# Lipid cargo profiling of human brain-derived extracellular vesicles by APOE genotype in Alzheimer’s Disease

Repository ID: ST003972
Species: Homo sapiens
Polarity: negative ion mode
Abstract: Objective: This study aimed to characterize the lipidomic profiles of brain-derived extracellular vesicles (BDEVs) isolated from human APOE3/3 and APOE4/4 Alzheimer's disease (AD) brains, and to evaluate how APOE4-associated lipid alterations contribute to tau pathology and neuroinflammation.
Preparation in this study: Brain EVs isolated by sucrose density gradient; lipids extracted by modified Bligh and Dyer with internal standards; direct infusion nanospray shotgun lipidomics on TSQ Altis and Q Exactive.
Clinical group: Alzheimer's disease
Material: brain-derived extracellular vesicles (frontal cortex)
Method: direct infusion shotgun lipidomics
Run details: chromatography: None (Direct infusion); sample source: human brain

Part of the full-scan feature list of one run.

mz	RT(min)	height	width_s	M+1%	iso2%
594.965	0.10	9.1e4	47	-	-
780.534	0.10	8.7e4	21	-	-
764.560	0.10	8.2e4	73	-	-
615.525	0.11	5.3e5	26	43	-
571.499	0.11	2.4e5	17	35	-
670.567	0.11	1.9e5	16	39	-
774.546	0.11	1.8e5	28	-	-
720.862	0.11	1.7e5	27	-	-
705.437	0.11	1.7e5	16	-	-
627.562	0.11	1.4e5	16	-	-
742.335	0.11	1.2e5	14	-	-
672.591	0.11	1.1e5	23	-	-
631.510	0.11	1.1e5	18	-	-
880.803	0.11	1.0e5	14	-	-
873.681	0.11	8.5e4	71	-	-
817.506	0.11	8.5e4	64	-	-
602.177	0.11	8.1e4	18	-	-
594.380	0.11	8.0e4	4	-	-
832.516	0.11	7.8e4	7	-	-
643.540	0.11	7.7e4	5	-	-
644.533	0.11	7.6e4	5	-	-
918.666	0.12	1.9e5	14	-	-
714.303	0.12	1.7e5	20	-	-
776.561	0.12	1.5e5	38	-	-
793.538	0.12	1.5e5	26	-	-
859.536	0.12	1.4e5	10	-	-
728.527	0.12	1.1e5	35	-	-
772.524	0.12	1.1e5	9	-	-
619.919	0.12	9.6e4	20	-	-
681.526	0.12	9.3e4	9	-	-
850.641	0.12	9.2e4	24	-	-
773.573	0.12	9.2e4	9	-	-
865.506	0.12	8.6e4	23	-	-
634.374	0.12	7.5e4	5	-	-
655.509	0.13	1.9e5	42	-	-
686.272	0.13	1.7e5	23	-	-
764.525	0.13	1.5e5	21	52	-
603.478	0.13	1.3e5	26	-	-
630.209	0.13	1.1e5	23	-	-
774.967	0.13	1.1e5	31	-	-
